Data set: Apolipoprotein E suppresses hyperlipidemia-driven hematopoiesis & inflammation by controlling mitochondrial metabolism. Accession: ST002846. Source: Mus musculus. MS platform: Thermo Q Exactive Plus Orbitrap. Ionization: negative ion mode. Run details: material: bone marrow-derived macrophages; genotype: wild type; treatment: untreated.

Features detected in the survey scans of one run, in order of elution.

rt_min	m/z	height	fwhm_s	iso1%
3.64	236.1058	4.1e5	7	-
3.64	221.1549	3.9e5	7	-
3.64	844.6155	3.9e5	8	-
3.64	240.0995	3.9e5	7	-
3.64	403.1986	2.6e5	18	-
3.64	319.1770	2.6e5	38	-
3.64	788.5288	1.4e5	7	-
3.64	261.1497	1.2e5	11	-
3.66	263.1329	1.3e6	23	16
3.66	137.0246	1.3e6	8	-
3.66	115.0038	9.9e5	8	-
3.66	214.9886	7.6e5	7	-
3.66	87.0455	6.9e5	8	-
3.66	199.0616	6.5e5	27	-
3.66	329.1530	5.8e5	7	-
3.66	315.2184	4.6e5	25	-
3.66	816.5823	4.5e5	7	-
3.66	253.0721	3.5e5	7	-
3.66	345.1477	2.6e5	10	-
3.66	445.2455	2.5e5	17	-
3.66	150.0564	2.3e5	7	-
3.66	198.0776	2.0e5	7	-
3.66	305.1250	2.0e5	10	-
3.66	262.1300	1.7e5	16	-
3.66	293.1898	1.6e5	7	-
3.66	325.1432	1.6e5	16	-
3.66	161.0458	1.1e5	13	-
3.69	164.0720	1.2e6	5	-
3.69	257.1035	1.0e6	13	-
3.69	341.1615	1.0e6	8	-
3.69	818.5976	9.7e5	8	42
3.69	303.0492	9.3e5	8	-
3.69	299.1870	8.1e5	30	-
3.69	199.0074	7.7e5	8	-
3.69	285.1712	7.4e5	18	20
3.69	297.2076	7.4e5	18	-
3.69	790.5700	6.9e5	7	-
3.69	139.0073	6.0e5	8	-
3.69	766.5463	5.2e5	7	-
3.69	209.0823	4.1e5	7	-
3.69	764.5291	3.0e5	7	-
3.69	125.9003	2.4e5	16	-
3.69	269.1041	2.3e5	15	-
3.69	143.0352	2.0e5	8	-
3.69	197.0492	1.7e5	11	-
3.72	127.0767	1.1e6	8	-
3.72	391.1985	9.5e5	12	18
3.72	249.1172	8.5e5	17	-
3.72	169.1237	7.9e5	10	-
3.72	191.1081	6.7e5	7	-
3.72	73.0297	6.6e5	263	-
3.72	449.2402	4.0e5	13	-
3.72	255.1023	3.8e5	10	-
3.72	99.0816	3.3e5	10	-
3.72	291.1247	3.2e5	7	-
3.75	235.1019	8.1e5	10	-
3.75	297.1476	6.9e5	7	-
3.75	239.1656	4.8e5	18	-
3.75	325.1666	4.5e5	43	-
3.75	230.1190	4.4e5	7	-
3.75	251.1657	3.7e5	13	-
3.75	101.0609	3.7e5	13	-
3.75	373.1881	3.3e5	17	-
3.75	333.1926	3.2e5	13	-
3.75	250.9827	2.7e5	8	-
3.75	237.1499	2.5e5	13	-
3.75	263.1503	1.7e5	10	-
3.75	389.1829	1.4e5	28	-
3.77	331.1770	1.4e6	8	19
3.77	231.1242	1.4e6	10	-
3.77	883.5422	1.4e6	5	51
3.77	217.1449	1.3e6	12	-
3.77	582.3797	1.3e6	5	-
3.77	259.1554	1.3e6	10	-
3.77	554.3486	1.3e6	5	-
3.77	271.1555	1.3e6	10	17
3.77	241.1086	1.3e6	12	14
3.77	229.1084	1.2e6	33	14
3.77	289.1297	1.2e6	8	-
3.77	287.1504	1.2e6	10	-
3.77	179.0718	1.2e6	7	-
3.77	217.1085	1.2e6	10	-
3.77	480.3104	1.1e6	5	-
3.77	259.1918	1.1e6	8	-
3.77	245.1033	1.1e6	8	-
3.77	203.1293	1.1e6	8	-
3.77	810.5352	1.1e6	5	-
3.77	197.1187	1.1e6	8	-
3.77	273.2074	1.1e6	7	-
3.77	391.2863	1.0e6	5	-
3.77	289.1021	1.0e6	5	-
3.77	375.2035	1.0e6	8	-
3.77	289.1215	1.0e6	7	-
3.77	261.1347	1.0e6	13	-
3.77	213.0772	9.6e5	10	-
3.77	251.1329	9.1e5	7	-
3.77	834.5345	9.0e5	5	-
3.77	275.1503	8.7e5	10	-
3.77	389.2191	8.6e5	8	-
3.77	526.2938	8.6e5	5	-
3.77	211.0980	8.5e5	8	-
3.77	207.0703	8.5e5	7	-
3.77	287.1868	8.2e5	17	-
3.77	599.3222	8.2e5	5	-
3.77	619.2924	8.0e5	5	-
3.77	305.1611	7.9e5	8	-
3.77	836.5529	7.5e5	5	-
3.77	279.1279	7.3e5	8	-
3.77	225.1137	7.2e5	8	-
3.77	205.0874	7.2e5	12	-
3.77	155.1080	6.7e5	10	-
3.77	297.1714	6.6e5	8	-
3.77	351.1854	6.4e5	7	-
3.77	125.0974	6.1e5	7	-
3.77	267.1238	6.0e5	8	-
3.77	156.9966	5.9e5	7	-
3.77	348.0863	5.9e5	5	-
3.77	283.1556	5.8e5	18	-
3.77	369.0692	5.7e5	7	-
3.77	433.2456	5.6e5	10	-
3.77	323.1543	5.4e5	10	-
3.77	281.1423	5.1e5	8	-
3.77	243.0878	5.0e5	12	-
3.77	383.2087	5.0e5	8	-
3.77	365.1649	5.0e5	5	-
3.77	127.1131	4.6e5	7	-
3.77	175.0979	4.4e5	12	-
3.77	343.1774	4.3e5	10	-
3.77	183.1029	4.2e5	24	-
3.77	838.5676	4.1e5	5	-
3.77	597.3065	4.1e5	7	-
3.77	193.0181	3.9e5	7	-
3.77	267.1970	3.8e5	7	-
3.77	391.2347	3.8e5	7	-
3.77	301.2390	3.7e5	7	-
3.77	293.1400	3.6e5	8	-
3.77	179.0353	3.5e5	7	-
3.77	161.0822	3.5e5	17	-
3.77	309.1382	3.4e5	7	-
3.77	405.2144	3.4e5	10	-
3.77	191.0719	3.3e5	7	-
3.77	295.1226	3.3e5	7	-
3.77	131.0716	3.2e5	17	-
3.77	347.1720	3.2e5	15	-
3.77	247.1554	3.2e5	12	-
3.77	261.1710	3.1e5	8	-
3.77	415.2350	3.1e5	13	-
3.77	387.2039	3.0e5	17	-
3.77	223.1344	3.0e5	8	-
3.77	337.1695	2.8e5	5	-
3.77	166.0149	2.5e5	7	-
3.77	167.1080	2.4e5	10	-
3.77	343.1410	2.3e5	48	-
3.77	355.1774	2.3e5	35	-
3.77	117.0559	2.2e5	33	-
3.77	447.2246	2.2e5	23	-
3.77	219.0877	2.2e5	18	-
3.77	447.2611	2.2e5	12	-
3.77	429.2504	2.1e5	7	-
3.77	297.1012	2.0e5	8	-
3.77	349.1877	2.0e5	17	-
3.77	233.1032	2.0e5	13	-
3.77	219.1241	1.9e5	10	-
3.77	289.2026	1.9e5	15	-
3.77	299.1141	1.9e5	13	-
3.77	233.1398	1.5e5	10	-
3.80	307.1127	1.1e6	7	-
3.80	197.0823	8.7e5	19	-
3.80	155.0353	5.9e5	15	-
3.80	182.0463	5.4e5	14	-
3.80	149.0611	4.7e5	15	-
3.80	200.0933	4.4e5	8	-
3.80	203.0929	3.9e5	17	-
3.80	165.0230	3.5e5	10	-
3.80	275.1140	3.3e5	19	-
3.80	225.0901	2.6e5	9	-
3.80	333.1562	2.6e5	17	-
3.80	103.0401	2.1e5	24	-
3.80	417.2141	2.0e5	8	-
3.80	401.2191	1.9e5	17	-
3.80	507.2815	1.7e5	13	-
3.83	357.1564	1.3e6	9	20
3.83	315.1262	4.7e5	12	-
3.83	343.0899	4.5e5	7	-
3.83	217.0721	3.3e5	22	-
3.83	129.0196	3.3e5	14	-
3.83	377.2193	3.1e5	12	-
3.83	229.0721	3.0e5	22	-
3.83	359.1722	2.2e5	10	-
3.86	393.2139	5.2e5	10	-
3.86	335.1718	4.8e5	14	-
3.86	84.9517	4.5e5	12	-
3.86	126.9361	4.5e5	14	-
3.86	128.9332	3.4e5	10	-
3.86	451.2561	2.7e5	8	-
3.86	205.1086	1.9e5	14	-
3.86	135.9712	1.7e5	10	-
3.86	255.0878	1.5e5	58	-
3.86	189.0407	1.1e5	17	-
3.86	118.9697	1.0e5	10	-
3.89	179.0385	1.4e6	35	-
3.89	201.0259	1.2e6	24	-
3.89	167.9321	4.0e5	7	-
3.89	235.9539	3.5e5	7	-
3.89	125.9002	3.1e5	17	-
3.89	189.0772	2.9e5	22	-
3.89	130.9575	2.8e5	15	-
3.89	119.9471	2.5e5	9	-
3.89	327.0872	2.4e5	7	-
3.89	132.9466	2.0e5	14	-
3.89	203.0234	1.7e5	22	-
3.89	425.1241	1.5e5	10	-
3.89	369.0977	1.2e5	12	-
3.92	156.0016	4.1e5	44	-
3.92	132.8680	2.9e5	14	-
3.92	306.1200	2.5e5	14	-
3.92	234.9762	2.4e5	20	-
3.92	332.1357	2.2e5	15	-
3.92	134.8653	1.9e5	14	-
3.92	114.9363	1.8e5	12	-
3.92	83.0255	1.8e5	37	-
3.92	135.9212	1.5e5	8	-
3.92	318.1203	1.4e5	13	-
3.92	228.1605	1.3e5	17	-
3.92	122.0249	1.0e5	59	-
3.92	320.1358	9.8e4	9	-
3.92	99.0451	9.1e4	17	-
3.94	197.8082	7.8e5	7	-
3.94	216.8807	5.9e5	7	-
3.94	190.8596	3.4e5	7	-
3.94	316.1408	2.5e5	9	-
3.94	91.0303	2.5e5	15	-
3.94	153.8689	2.3e5	10	-
3.94	223.0202	1.6e5	10	-
3.94	94.9807	1.5e5	27	-
3.94	336.1305	1.4e5	25	-
3.94	416.0228	1.3e5	15	-
3.94	362.7150	1.1e5	9	-
3.97	195.8111	5.1e5	7	-
3.97	200.1742	9.1e4	10	-
3.97	156.0669	8.4e4	12	-
4.00	217.8785	1.0e6	12	-
4.00	219.8754	4.0e5	8	-
4.00	253.2178	1.5e5	39	-
4.00	186.0776	1.0e5	14	-
4.00	191.0564	8.6e4	8	-
4.00	180.0880	8.0e4	10	-
4.03	247.8993	5.4e5	34	-
4.03	60.9762	1.9e5	32	-
4.03	127.8975	1.8e5	32	-
4.03	243.7987	1.4e5	7	-
4.03	263.0523	1.3e5	15	-
4.03	139.0514	8.0e4	17	-
4.03	102.0561	7.3e4	12	-
4.06	245.9042	9.0e5	27	-
4.06	145.0509	3.2e5	44	-
4.06	243.1139	2.9e5	12	-
4.06	244.6914	2.8e5	28	-
4.06	243.9164	2.4e5	13	-
4.06	304.1042	2.1e5	25	-
4.06	244.9085	1.9e5	17	-
4.06	204.0002	1.9e5	35	-
4.06	245.9085	1.5e5	32	-
4.06	243.7649	1.5e5	34	-
4.06	112.9226	1.2e5	45	-
4.06	303.2333	1.2e5	22	-
4.06	116.9347	1.0e5	13	-
4.06	61.2257	9.6e4	27	-
4.06	92.0256	8.5e4	161	-
4.08	249.8922	1.3e6	34	-
4.08	396.0879	4.8e5	30	-
4.08	209.6350	3.5e5	7	-
4.08	244.2968	3.5e5	13	-
4.08	219.9776	2.9e5	20	-
4.08	244.9104	2.6e5	17	-
4.08	212.9439	2.2e5	20	-
4.08	243.7960	1.9e5	30	-
4.08	222.9524	1.9e5	27	-
4.08	235.9739	1.7e5	29	-
4.08	171.8856	1.6e5	13	-
4.08	114.0198	1.4e5	10	-
4.08	223.7983	1.3e5	35	-
4.08	246.6963	1.2e5	32	-
4.08	243.7619	1.2e5	20	-
4.08	245.6938	1.1e5	30	-
4.08	418.0426	8.5e4	13	-
4.08	276.0730	8.1e4	17	-
4.11	62.0392	1.2e6	8	-
4.11	209.9597	1.2e6	23	-
4.11	62.0892	9.4e5	13	-
4.11	210.2667	6.7e5	10	-
4.11	209.6310	4.7e5	10	-
4.11	156.9125	4.0e5	45	-
4.11	213.9512	3.6e5	28	-
4.11	209.8684	3.0e5	8	-
4.11	243.1102	2.6e5	25	-
4.11	210.0568	2.5e5	15	-
4.11	222.8743	1.3e5	40	-
4.11	446.1918	1.1e5	12	-
4.14	143.9917	1.3e6	67	-
4.14	62.0013	7.2e5	10	-
4.14	159.9656	6.9e5	67	-
4.14	209.3198	5.7e5	27	-
4.14	243.8865	5.5e5	32	-
4.14	210.5791	4.6e5	15	-
4.14	241.8995	3.9e5	17	-
4.14	148.9704	2.3e5	62	-
4.14	74.0249	2.2e5	25	-
4.14	370.1086	2.0e5	25	-
4.14	244.0029	1.8e5	18	-
4.14	244.0357	1.7e5	22	-
4.14	550.7722	1.3e5	54	-
4.14	244.1045	1.3e5	30	-
4.14	121.0394	1.3e5	30	-
4.14	135.0202	1.3e5	20	-
4.14	241.2175	1.1e5	39	-
4.14	243.8565	9.8e4	13	-
4.17	225.9270	1.2e6	33	-
4.17	61.9748	6.1e5	8	-
4.17	62.0056	5.7e5	20	-
4.17	210.5823	4.6e5	23	-
4.17	209.9359	3.5e5	27	-
4.17	164.9383	3.3e5	23	-
4.17	244.8843	2.4e5	34	-
4.17	125.0358	1.2e5	25	-
4.17	82.0302	1.0e5	175	-
4.17	226.8696	1.0e5	15	-
4.19	209.9411	7.6e5	25	-
4.19	62.0017	5.9e5	15	-
4.19	152.9116	3.0e5	37	-
4.19	210.0588	2.8e5	17	-
4.19	247.9178	2.1e5	54	-
4.19	209.9833	2.0e5	17	-
4.19	163.9558	1.7e5	17	-
4.19	146.0322	1.4e5	22	-
4.19	397.0914	1.3e5	18	-
4.19	253.8890	1.2e5	25	-
4.19	105.0459	1.2e5	152	-
4.19	244.0011	1.1e5	44	-
4.19	116.9209	9.1e4	12	-
4.19	306.0836	8.8e4	15	-
4.19	105.0194	8.2e4	32	-
4.22	125.9004	3.8e5	22	-
4.22	209.8668	3.1e5	25	-
4.22	364.8438	2.3e5	61	-
4.22	209.8427	2.3e5	22	-
4.22	147.9633	1.6e5	20	-
4.22	158.9103	1.6e5	50	-
4.22	130.9924	1.4e5	49	-
4.22	150.9212	1.4e5	22	-
4.22	62.2161	1.3e5	37	-
4.22	61.7615	1.1e5	39	-
4.25	62.0897	1.2e6	20	-
4.25	242.9205	9.2e5	25	-
4.25	61.9752	7.7e5	15	-
4.25	209.3227	3.4e5	13	-
4.25	449.8214	2.4e5	54	-
4.25	263.8918	2.4e5	61	-
4.25	209.8392	2.2e5	15	-
4.25	244.9180	2.1e5	15	-
4.25	159.8871	2.0e5	15	-
4.25	237.9506	1.5e5	25	-
4.25	297.2786	1.2e5	27	-
4.25	125.0609	1.2e5	12	-
4.25	209.9179	1.1e5	13	-
4.25	116.9343	8.6e4	8	-
4.25	142.0873	6.9e4	12	-
4.28	199.9021	1.2e6	30	-
4.28	115.9208	6.6e5	50	-
4.28	248.8941	5.7e5	40	-
4.28	106.9185	2.8e5	20	-
4.28	206.9749	2.4e5	39	-
4.28	250.8921	2.3e5	47	-
4.28	209.3172	2.0e5	13	-
4.28	201.8997	1.9e5	30	-
4.28	112.0406	1.0e5	39	-
4.28	191.0566	9.4e4	20	-
4.31	163.9123	2.8e5	54	-
4.31	332.8958	2.1e5	56	-
4.31	151.9137	1.4e5	22	-
4.31	465.7952	1.3e5	22	-
4.31	179.0350	9.2e4	29	-
4.31	161.8849	8.2e4	32	-
4.33	61.9824	4.2e5	7	-
4.33	518.8247	9.1e4	47	-
4.36	231.9439	1.9e5	62	-
4.36	137.0246	8.7e4	30	-
4.39	62.9853	9.1e5	47	-
4.39	68.0143	1.4e5	180	-
4.39	272.1226	8.8e4	8	-
4.39	247.1188	6.8e4	13	-
4.39	144.0305	5.9e4	8	-
4.42	61.8871	1.2e6	7	-
4.42	198.9142	6.1e5	37	-
4.42	125.9004	4.4e5	39	-
4.42	433.8475	2.3e5	61	-
4.42	244.9101	1.4e5	17	-
4.42	209.9680	1.2e5	35	-
4.42	116.9210	1.0e5	24	-
4.42	116.0256	9.8e4	47	-
